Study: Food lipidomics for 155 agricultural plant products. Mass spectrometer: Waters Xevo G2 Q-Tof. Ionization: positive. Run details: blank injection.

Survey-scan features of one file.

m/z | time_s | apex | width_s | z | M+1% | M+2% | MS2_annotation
227.203 | 108 | 6.8e2 | 4 | - | - | - |
504.322 | 108 | 1.6e4 | 4 | 1 | 35 | 6 |
487.295 | 108 | 8.5e3 | 4 | 1 | 37 | - |
545.349 | 108 | 3.4e3 | 3 | - | - | - |
546.357 | 108 | 2.4e3 | 2 | - | - | - |
518.335 | 108 | 2.3e3 | 3 | 1 | 23 | - |
547.354 | 108 | 2.1e3 | 4 | - | - | - |
532.353 | 108 | 1.6e3 | 4 | - | - | - |
547.373 | 110 | 7.5e2 | 3 | - | - | - |
546.372 | 110 | 7.2e2 | 2 | - | - | - |
147.929 | 111 | 8.7e2 | 1 | - | - | - |
190.960 | 111 | 9.6e2 | 3 | - | - | - |
149.932 | 112 | 1.2e3 | 4 | - | - | - |
188.961 | 114 | 7.4e2 | 2 | - | - | - |
147.932 | 116 | 1.2e3 | 14 | - | - | - |
170.131 | 118 | 7.2e2 | 6 | - | - | - |
147.929 | 118 | 1.4e3 | 1 | - | - | - |
275.256 | 118 | 9.9e2 | 2 | - | - | - |
190.957 | 119 | 1.2e3 | 9 | - | - | - |
170.124 | 121 | 1.2e3 | 2 | - | - | - |
188.958 | 121 | 1.2e3 | 14 | - | - | - |
171.145 | 122 | 7.8e2 | 3 | - | - | - |
149.933 | 123 | 9.5e2 | 3 | - | - | - |
336.325 | 125 | 8.9e2 | 2 | 1 | 18 | - |
170.129 | 125 | 1.1e3 | 7 | - | - | - |
352.321 | 130 | 1.0e3 | 3 | - | - | - |
566.380 | 131 | 1.8e5 | 5 | 1 | 32 | 7 |
569.385 | 131 | 2.4e3 | 5 | - | - | - |
588.369 | 131 | 9.0e2 | 5 | - | - | - |
184.076 | 131 | 7.5e2 | 4 | - | - | - |
588.357 | 131 | 1.1e3 | 4 | - | - | - |
693.237 | 131 | 8.2e2 | 3 | - | - | - |
315.253 | 137 | 3.6e4 | 4 | 1 | 19 | 3 |
301.238 | 137 | 3.4e3 | 3 | - | - | - |
259.192 | 137 | 2.8e3 | 4 | - | - | - |
170.131 | 141 | 9.0e2 | 13 | - | - | - |
256.267 | 142 | 1.1e3 | 3 | - | - | - |
147.934 | 143 | 1.4e3 | 7 | - | - | - |
190.958 | 143 | 8.2e2 | 3 | - | - | - |
188.959 | 143 | 1.1e3 | 5 | - | - | - |
271.275 | 143 | 6.8e2 | 4 | - | - | - |
171.152 | 144 | 8.1e2 | 8 | - | - | - |
190.961 | 145 | 6.8e2 | 2 | - | - | - |
149.934 | 147 | 9.1e2 | 2 | - | - | - |
271.276 | 147 | 9.1e2 | 6 | - | - | - |
282.280 | 150 | 9.8e2 | 3 | - | - | - |
171.152 | 151 | 1.2e3 | 2 | - | - | - |
171.144 | 151 | 7.7e2 | 3 | - | - | - |
188.960 | 153 | 1.4e3 | 7 | - | - | - |
149.932 | 154 | 1.2e3 | 6 | - | - | - |
171.147 | 155 | 1.0e3 | 6 | - | - | - |
328.317 | 158 | 8.0e2 | 1 | - | - | - |
328.322 | 160 | 1.1e3 | 2 | - | - | - |
149.020 | 161 | 7.8e2 | 2 | - | - | - |
431.383 | 162 | 8.6e2 | 2 | - | - | - |
445.399 | 162 | 1.5e3 | 3 | 1 | 40 | - |
209.154 | 162 | 8.4e2 | 3 | - | - | - |
173.136 | 162 | 8.0e2 | 1 | - | - | - |
417.372 | 162 | 7.0e2 | 3 | - | - | - |
193.160 | 162 | 1.7e3 | 4 | - | - | - |
229.199 | 162 | 1.7e3 | 4 | - | - | - |
211.171 | 162 | 1.6e3 | 3 | - | - | - |
228.196 | 163 | 1.1e4 | 3 | 1 | 15 | - |
175.150 | 163 | 9.9e2 | 4 | - | - | - |
270.243 | 163 | 7.5e2 | 3 | - | - | - |
444.383 | 163 | 1.7e3 | 3 | - | - | - |
328.325 | 163 | 9.4e2 | 6 | - | - | - |
284.300 | 164 | 8.3e2 | 2 | - | - | - |
170.132 | 164 | 7.0e2 | 2 | - | - | - |
188.960 | 167 | 9.8e2 | 4 | - | - | - |
170.134 | 168 | 7.6e2 | 2 | - | - | - |
328.320 | 168 | 7.9e2 | 5 | - | - | - |
242.212 | 170 | 7.3e2 | 3 | - | - | - |
445.405 | 170 | 1.7e3 | 2 | - | - | - |
173.132 | 170 | 1.0e3 | 3 | - | - | - |
444.385 | 170 | 1.0e3 | 4 | - | - | - |
170.130 | 170 | 7.8e2 | 4 | - | - | - |
431.385 | 171 | 1.4e3 | 3 | 1 | 26 | - |
228.197 | 171 | 9.2e3 | 3 | 1 | 19 | - |
244.192 | 171 | 2.7e3 | 4 | 1 | 13 | - |
211.171 | 171 | 1.5e3 | 4 | - | - | - |
175.150 | 171 | 1.3e3 | 3 | 1 | 14 | - |
417.372 | 171 | 1.1e3 | 3 | 1 | 29 | - |
287.219 | 171 | 1.1e3 | 2 | - | - | - |
771.645 | 171 | 7.8e2 | 2 | - | - | - |
193.161 | 171 | 1.8e3 | 2 | - | - | - |
190.958 | 171 | 1.0e3 | 5 | - | - | - |
444.376 | 171 | 1.3e3 | 3 | - | - | - |
181.160 | 171 | 8.7e2 | 2 | - | - | - |
227.167 | 171 | 7.2e2 | 3 | - | - | - |
473.396 | 172 | 9.6e2 | 2 | 1 | 29 | - |
188.960 | 173 | 9.4e2 | 4 | - | - | - |
284.295 | 173 | 7.5e2 | 2 | - | - | - |
147.933 | 174 | 1.7e3 | 12 | - | - | - |
171.154 | 174 | 8.1e2 | 2 | - | - | - |
188.958 | 175 | 1.1e3 | 14 | - | - | - |
391.281 | 175 | 9.2e2 | 3 | - | - | - |
171.153 | 177 | 9.4e2 | 5 | - | - | - |
149.932 | 179 | 1.1e3 | 12 | - | - | - |
566.384 | 179 | 7.6e2 | 1 | - | - | - |
170.130 | 180 | 1.4e3 | 5 | - | - | - |
188.956 | 181 | 1.3e3 | 4 | - | - | - |
190.959 | 181 | 9.3e2 | 4 | - | - | - |
169.136 | 184 | 7.8e2 | 5 | - | - | - |
422.330 | 184 | 7.1e2 | 3 | - | - | - |
167.035 | 186 | 6.1e3 | 6 | 1 | 12 | - |
171.150 | 186 | 1.2e3 | 6 | - | - | - |
436.342 | 187 | 2.6e3 | 5 | 1 | 18 | - |
450.356 | 187 | 2.5e3 | 9 | 1 | 28 | - |
209.082 | 187 | 2.5e3 | 6 | - | - | - |
422.326 | 187 | 1.2e3 | 4 | 1 | 33 | - |
449.337 | 187 | 8.3e2 | 6 | - | - | - |
261.153 | 187 | 8.3e2 | 5 | - | - | - |
391.285 | 187 | 3.4e4 | 8 | 1 | 29 | 4 |
149.024 | 187 | 7.5e3 | 8 | 1 | 6 | - |
279.159 | 187 | 6.0e3 | 8 | 1 | 13 | - |
251.128 | 187 | 2.1e3 | 7 | - | - | - |
191.073 | 187 | 9.4e2 | 8 | - | - | - |
803.538 | 187 | 9.1e2 | 5 | - | - | - |
478.348 | 187 | 7.1e2 | 8 | - | - | - |
413.266 | 188 | 2.9e3 | 3 | 1 | 34 | 4 |
371.314 | 190 | 3.8e3 | 6 | - | - | - |
371.319 | 190 | 3.2e3 | 4 | 1 | 30 | - |
147.932 | 195 | 1.2e3 | 8 | - | - | - |
371.316 | 195 | 7.4e2 | 4 | - | - | - |
190.958 | 196 | 1.0e3 | 7 | - | - | - |
188.959 | 196 | 1.0e3 | 6 | - | - | - |
171.150 | 197 | 9.7e2 | 6 | - | - | - |
149.931 | 198 | 1.1e3 | 8 | - | - | - |
312.326 | 198 | 1.0e3 | 3 | - | - | - |
171.146 | 198 | 7.3e2 | 4 | - | - | - |
392.281 | 199 | 1.3e3 | 6 | - | - | - |
251.128 | 200 | 6.9e2 | 2 | - | - | - |
338.341 | 200 | 3.6e4 | 3 | 1 | 24 | 3 |
675.673 | 201 | 1.8e3 | 2 | - | - | - |
360.327 | 201 | 1.1e3 | 2 | 1 | 18 | - |
321.312 | 201 | 1.0e3 | 4 | - | - | - |
279.161 | 204 | 1.1e3 | 6 | - | - | - |
170.127 | 204 | 9.8e2 | 5 | - | - | - |
188.959 | 204 | 9.4e2 | 4 | - | - | - |
419.302 | 204 | 7.4e2 | 3 | - | - | - |
149.928 | 205 | 8.3e2 | 2 | - | - | - |
391.282 | 205 | 4.0e3 | 11 | - | - | - |
190.959 | 205 | 1.3e3 | 5 | - | - | - |
339.343 | 205 | 1.9e3 | 2 | - | - | - |
171.148 | 205 | 7.8e2 | 9 | - | - | - |
167.034 | 205 | 6.9e2 | 7 | - | - | - |
419.318 | 206 | 2.2e3 | 4 | - | - | - |
149.930 | 206 | 1.1e3 | 6 | - | - | - |
419.313 | 206 | 3.2e3 | 6 | 1 | 33 | - |
399.351 | 209 | 8.5e2 | 3 | - | - | - |
147.932 | 209 | 1.4e3 | 15 | - | - | - |
170.125 | 209 | 1.1e3 | 2 | - | - | - |
419.311 | 211 | 2.5e3 | 2 | - | - | - |
188.958 | 213 | 1.2e3 | 9 | - | - | - |
399.352 | 213 | 7.8e2 | 3 | - | - | - |
392.288 | 216 | 9.0e2 | 16 | - | - | - |
169.137 | 218 | 7.1e2 | 2 | - | - | - |
170.130 | 220 | 1.4e3 | 4 | - | - | - |
188.961 | 220 | 1.1e3 | 2 | - | - | - |
190.958 | 221 | 1.2e3 | 19 | 1 | 13 | - |
171.149 | 221 | 7.7e2 | 3 | - | - | - |
340.357 | 222 | 6.1e3 | 3 | - | - | - |
188.958 | 223 | 9.6e2 | 2 | - | - | - |
147.931 | 224 | 1.2e3 | 7 | - | - | - |
167.034 | 224 | 9.9e2 | 3 | - | - | - |
170.129 | 226 | 1.0e3 | 9 | - | - | - |
149.929 | 227 | 1.1e3 | 1 | - | - | - |
188.957 | 227 | 1.0e3 | 3 | - | - | - |
449.355 | 227 | 7.2e2 | 4 | - | - | - |
486.449 | 227 | 1.3e3 | 4 | 1 | 27 | - |
485.425 | 227 | 8.5e2 | 3 | - | - | - |
427.377 | 228 | 1.2e4 | 4 | 1 | 24 | 9 |
315.253 | 228 | 9.3e2 | 3 | 1 | 16 | - |
447.345 | 229 | 1.9e3 | 4 | 1 | 33 | - |
444.401 | 229 | 9.5e2 | 4 | - | - | - |
188.961 | 230 | 7.9e2 | 2 | - | - | - |
169.133 | 231 | 1.1e3 | 2 | - | - | - |
531.407 | 232 | 8.7e2 | 3 | - | - | - |
338.342 | 233 | 9.1e2 | 2 | - | - | - |
149.932 | 233 | 1.1e3 | 4 | - | - | - |
171.148 | 234 | 1.3e3 | 3 | - | - | - |
446.117 | 235 | 8.7e2 | 1 | - | - | - |
445.120 | 236 | 1.4e3 | 2 | - | - | - |
190.955 | 236 | 1.0e3 | 2 | - | - | - |
167.034 | 236 | 7.7e2 | 3 | - | - | - |
170.129 | 236 | 1.1e3 | 9 | - | - | - |
190.959 | 238 | 9.8e2 | 2 | - | - | - |
147.929 | 240 | 9.4e2 | 2 | - | - | - |
171.149 | 240 | 9.4e2 | 4 | - | - | - |
392.287 | 240 | 8.1e2 | 3 | - | - | - |
190.960 | 241 | 9.4e2 | 2 | - | - | - |
190.957 | 245 | 1.2e3 | 6 | - | - | - |
188.960 | 246 | 1.3e3 | 3 | - | - | - |
190.960 | 246 | 8.6e2 | 3 | - | - | - |
169.134 | 247 | 6.9e2 | 3 | - | - | - |
149.932 | 248 | 1.3e3 | 18 | - | - | - |
170.126 | 248 | 7.8e2 | 2 | - | - | - |
149.025 | 248 | 1.2e3 | 3 | - | - | - |
427.374 | 250 | 7.3e2 | 5 | 1 | 25 | - |
147.930 | 253 | 1.2e3 | 2 | - | - | - |
190.958 | 255 | 1.1e3 | 2 | - | - | - |
188.957 | 255 | 1.4e3 | 5 | - | - | - |
509.501 | 255 | 9.9e2 | 2 | 1 | 42 | - |
169.133 | 256 | 8.0e2 | 2 | - | - | - |
509.509 | 257 | 7.2e2 | 2 | - | - | - |
149.930 | 259 | 1.0e3 | 13 | - | - | - |
183.146 | 261 | 7.2e2 | 3 | - | - | - |
427.377 | 262 | 7.7e2 | 8 | - | - | - |
391.283 | 262 | 2.2e3 | 8 | 1 | 20 | - |
171.146 | 263 | 7.2e2 | 4 | - | - | - |
171.151 | 264 | 9.0e2 | 2 | - | - | - |
188.956 | 264 | 1.3e3 | 13 | - | - | - |
536.164 | 265 | 2.4e3 | 3 | - | - | - |
392.288 | 265 | 1.2e3 | 2 | - | - | - |
538.173 | 265 | 7.5e2 | 3 | - | - | - |
392.284 | 266 | 7.8e2 | 3 | - | - | - |
190.956 | 267 | 1.3e3 | 8 | - | - | - |
169.134 | 267 | 7.5e2 | 6 | - | - | - |
391.291 | 269 | 1.4e3 | 3 | - | - | - |
392.289 | 269 | 7.2e2 | 2 | - | - | - |
391.283 | 271 | 1.9e3 | 8 | - | - | - |
149.930 | 271 | 1.6e3 | 7 | - | - | - |
170.130 | 271 | 1.1e3 | 7 | - | - | - |
190.956 | 271 | 1.1e3 | 2 | - | - | - |
147.934 | 272 | 1.3e3 | 3 | - | - | - |
169.133 | 275 | 7.2e2 | 3 | - | - | - |
149.933 | 275 | 9.3e2 | 2 | - | - | - |
171.150 | 275 | 8.5e2 | 7 | - | - | - |
391.285 | 277 | 2.1e3 | 35 | 1 | 28 | - |
188.960 | 277 | 9.4e2 | 3 | - | - | - |
190.959 | 278 | 1.0e3 | 6 | - | - | - |
149.931 | 279 | 1.3e3 | 6 | - | - | - |
392.284 | 280 | 7.0e2 | 3 | - | - | - |
596.599 | 280 | 2.7e3 | 4 | - | - | - |
537.535 | 281 | 2.3e4 | 4 | 1 | 40 | 7 |
595.588 | 281 | 3.5e3 | 5 | - | - | - |
582.590 | 281 | 1.1e3 | 4 | 1 | 28 | - |
147.934 | 284 | 7.5e2 | 2 | - | - | - |
170.129 | 284 | 1.3e3 | 9 | - | - | - |
171.149 | 285 | 7.6e2 | 2 | - | - | - |
392.284 | 286 | 7.1e2 | 3 | - | - | - |
149.021 | 286 | 7.1e2 | 3 | - | - | - |
149.932 | 288 | 1.4e3 | 10 | - | - | - |
188.958 | 289 | 1.3e3 | 10 | - | - | - |
149.025 | 289 | 9.0e2 | 5 | - | - | - |
171.149 | 289 | 8.9e2 | 5 | - | - | - |
190.958 | 290 | 9.8e2 | 10 | - | - | - |
129.105 | 291 | 7.5e2 | 1 | - | - | - |
147.934 | 292 | 9.7e2 | 3 | - | - | - |
427.368 | 294 | 8.0e2 | 2 | - | - | - |
610.185 | 294 | 2.6e3 | 3 | - | - | - |
612.182 | 295 | 1.0e3 | 3 | - | - | - |
611.185 | 295 | 1.5e3 | 2 | - | - | - |
391.288 | 296 | 1.5e3 | 4 | - | - | - |
149.023 | 296 | 9.4e2 | 3 | - | - | - |
149.931 | 297 | 1.3e3 | 4 | - | - | - |
188.958 | 297 | 1.1e3 | 7 | - | - | - |
147.931 | 298 | 1.5e3 | 5 | - | - | - |
169.133 | 298 | 7.5e2 | 12 | - | - | - |
279.159 | 299 | 7.0e2 | 2 | - | - | - |
392.281 | 300 | 1.3e3 | 1 | - | - | - |
751.523 | 302 | 8.8e2 | 5 | - | - | - |
666.466 | 302 | 9.7e2 | 5 | - | - | - |
708.512 | 303 | 2.1e3 | 5 | 1 | 63 | - |
663.453 | 304 | 3.0e4 | 5 | 1 | 51 | - | Tris(2,4-di-tert-butylphenyl)phosphate, C42H63O4P [M+H]+
680.479 | 304 | 7.8e3 | 4 | 1 | 43 | 9 |
722.515 | 304 | 6.8e3 | 5 | 1 | 38 | 12 |
721.506 | 304 | 6.7e3 | 5 | - | - | - |
694.491 | 304 | 2.2e3 | 4 | - | - | - |
750.524 | 304 | 2.2e3 | 5 | - | - | - |
796.568 | 304 | 1.2e3 | 4 | 1 | 66 | - |
1343.936 | 304 | 1.0e3 | 3 | - | - | - |
685.436 | 304 | 8.6e2 | 4 | - | - | - |
736.506 | 304 | 1.0e3 | 5 | 1 | 71 | - |
695.505 | 304 | 7.7e2 | 5 | - | - | - |
1342.935 | 304 | 7.4e2 | 3 | - | - | - |
169.131 | 308 | 8.6e2 | 3 | - | - | - |
565.566 | 309 | 2.2e4 | 5 | 1 | 40 | 7 |
623.621 | 309 | 3.7e3 | 5 | - | - | - |
698.683 | 309 | 7.1e2 | 5 | 1 | 54 | - |
149.932 | 312 | 7.2e2 | 3 | - | - | - |
188.958 | 313 | 9.6e2 | 3 | - | - | - |
188.953 | 315 | 8.5e2 | 2 | - | - | - |
170.129 | 316 | 1.2e3 | 25 | - | - | - |
149.024 | 316 | 8.0e2 | 4 | - | - | - |
147.931 | 317 | 1.5e3 | 10 | - | - | - |
169.133 | 317 | 8.9e2 | 2 | - | - | - |
427.376 | 317 | 8.0e2 | 6 | 1 | 35 | - |
171.145 | 317 | 7.8e2 | 3 | - | - | - |
190.955 | 318 | 1.2e3 | 2 | - | - | - |
188.958 | 319 | 1.6e3 | 17 | - | - | - |
167.033 | 321 | 7.2e2 | 2 | - | - | - |
171.149 | 322 | 1.1e3 | 3 | - | - | - |
684.203 | 323 | 2.3e3 | 3 | 1 | 57 | 43 |
392.292 | 323 | 6.9e2 | 3 | 1 | 23 | - |
171.145 | 324 | 7.9e2 | 2 | - | - | - |
147.930 | 324 | 1.0e3 | 3 | - | - | - |
391.283 | 325 | 2.0e3 | 19 | - | - | - |
190.958 | 326 | 1.3e3 | 16 | - | - | - |
170.128 | 328 | 1.4e3 | 11 | - | - | - |
149.024 | 330 | 1.4e3 | 3 | - | - | - |
149.935 | 332 | 7.1e2 | 2 | - | - | - |
392.296 | 333 | 7.7e2 | 2 | - | - | - |
170.132 | 334 | 1.1e3 | 4 | - | - | - |
170.128 | 334 | 1.3e3 | 2 | - | - | - |
171.151 | 334 | 1.0e3 | 2 | - | - | - |
190.959 | 336 | 1.4e3 | 11 | - | - | - |
169.135 | 336 | 8.2e2 | 4 | - | - | - |
651.651 | 337 | 1.0e3 | 3 | 1 | 61 | - |
594.600 | 337 | 2.6e3 | 4 | - | - | - |
652.669 | 338 | 7.6e2 | 2 | - | - | - |
593.596 | 338 | 6.6e3 | 4 | - | - | - |
392.292 | 338 | 7.9e2 | 2 | - | - | - |
170.129 | 339 | 1.1e3 | 9 | - | - | - |
301.216 | 339 | 7.2e2 | 3 | - | - | - |
391.282 | 340 | 1.8e3 | 2 | - | - | - |
149.932 | 341 | 1.5e3 | 8 | - | - | - |
169.135 | 341 | 8.9e2 | 3 | - | - | - |
392.293 | 341 | 7.5e2 | 2 | - | - | - |
169.137 | 342 | 1.0e3 | 2 | - | - | - |
147.932 | 344 | 1.5e3 | 8 | - | - | - |
169.134 | 345 | 8.5e2 | 9 | - | - | - |
171.148 | 345 | 7.3e2 | 6 | - | - | - |
147.936 | 346 | 1.0e3 | 2 | - | - | - |
391.286 | 350 | 1.9e3 | 19 | - | - | - |
760.229 | 353 | 1.3e3 | 3 | - | - | - |
758.222 | 353 | 2.1e3 | 4 | - | - | - |
760.218 | 353 | 1.2e3 | 4 | - | - | - |
517.295 | 354 | 4.5e3 | 4 | 1 | 31 | 74 |
759.221 | 354 | 1.5e3 | 4 | - | - | - |
147.932 | 354 | 1.4e3 | 1 | - | - | - |
188.959 | 354 | 1.2e3 | 15 | - | - | - |
183.146 | 354 | 7.5e2 | 2 | - | - | - |
171.147 | 356 | 6.9e2 | 1 | - | - | - |
170.130 | 356 | 1.2e3 | 14 | - | - | - |
169.137 | 357 | 7.4e2 | 2 | - | - | - |
427.379 | 358 | 7.1e2 | 2 | - | - | - |
149.931 | 358 | 1.3e3 | 9 | - | - | - |
190.958 | 359 | 1.2e3 | 5 | - | - | - |
427.371 | 366 | 6.8e2 | 3 | - | - | - |
188.958 | 366 | 1.1e3 | 12 | - | - | - |
171.149 | 367 | 7.6e2 | 6 | - | - | - |
149.023 | 367 | 1.1e3 | 3 | - | - | - |
871.571 | 368 | 1.3e3 | 2 | - | - | - |
872.575 | 369 | 8.3e2 | 3 | - | - | - |
147.931 | 371 | 1.0e3 | 2 | - | - | - |
149.931 | 371 | 1.3e3 | 11 | - | - | - |
190.959 | 375 | 1.0e3 | 3 | - | - | - |
171.149 | 377 | 9.2e2 | 6 | - | - | - |
169.134 | 378 | 1.1e3 | 4 | - | - | - |
199.173 | 378 | 9.9e2 | 2 | - | - | - |
190.958 | 379 | 1.1e3 | 4 | - | - | - |
391.284 | 380 | 2.3e3 | 24 | - | - | - |
188.958 | 381 | 1.6e3 | 12 | - | - | - |
169.137 | 382 | 9.1e2 | 2 | - | - | - |
832.227 | 383 | 9.7e2 | 2 | - | - | - |
832.242 | 384 | 1.8e3 | 4 | - | - | - |
834.233 | 384 | 1.5e3 | 5 | 1 | 49 | - |
169.132 | 384 | 8.4e2 | 2 | - | - | - |
833.243 | 384 | 1.6e3 | 4 | - | - | - |
836.226 | 385 | 8.3e2 | 2 | - | - | - |
169.135 | 385 | 7.8e2 | 6 | - | - | - |
183.149 | 387 | 7.2e2 | 2 | - | - | - |
156.140 | 388 | 1.4e3 | 2 | - | - | - |
149.024 | 390 | 9.9e2 | 14 | - | - | - |
147.932 | 390 | 1.4e3 | 12 | - | - | - |
427.377 | 390 | 7.4e2 | 2 | - | - | - |
773.270 | 392 | 9.3e2 | 4 | - | - | - |
772.277 | 392 | 1.2e3 | 4 | - | - | - |
774.280 | 392 | 8.7e2 | 2 | 1 | 71 | - |
207.154 | 392 | 7.2e2 | 2 | - | - | - |
774.257 | 393 | 1.1e3 | 2 | - | - | - |
772.267 | 393 | 1.1e3 | 2 | - | - | - |
419.316 | 394 | 7.6e2 | 2 | - | - | - |
219.173 | 394 | 7.4e2 | 2 | - | - | - |
427.379 | 395 | 7.5e2 | 1 | - | - | - |
171.150 | 402 | 8.8e2 | 2 | - | - | - |
169.134 | 403 | 8.8e2 | 3 | - | - | - |
147.934 | 408 | 1.1e3 | 3 | - | - | - |
190.958 | 409 | 1.4e3 | 10 | - | - | - |
149.932 | 410 | 1.2e3 | 16 | - | - | - |
171.146 | 411 | 7.7e2 | 5 | - | - | - |
907.267 | 411 | 1.1e3 | 1 | - | - | - |
147.931 | 411 | 1.2e3 | 3 | - | - | - |
907.258 | 412 | 1.7e3 | 3 | - | - | - |
142.121 | 412 | 8.2e2 | 3 | - | - | - |
391.285 | 412 | 2.3e3 | 49 | - | - | - |
906.260 | 412 | 1.7e3 | 4 | - | - | - |
427.376 | 412 | 8.9e2 | 3 | - | - | - |
908.264 | 413 | 1.2e3 | 5 | - | - | - |
147.932 | 415 | 1.6e3 | 9 | - | - | - |
907.263 | 415 | 7.1e2 | 2 | - | - | - |
188.960 | 415 | 7.5e2 | 1 | - | - | - |
170.129 | 415 | 1.3e3 | 9 | - | - | - |
188.958 | 416 | 1.1e3 | 13 | - | - | - |
169.129 | 417 | 8.5e2 | 2 | - | - | - |
188.961 | 418 | 8.7e2 | 3 | - | - | - |
170.126 | 419 | 1.0e3 | 1 | - | - | - |
848.304 | 420 | 1.3e3 | 4 | - | - | - |
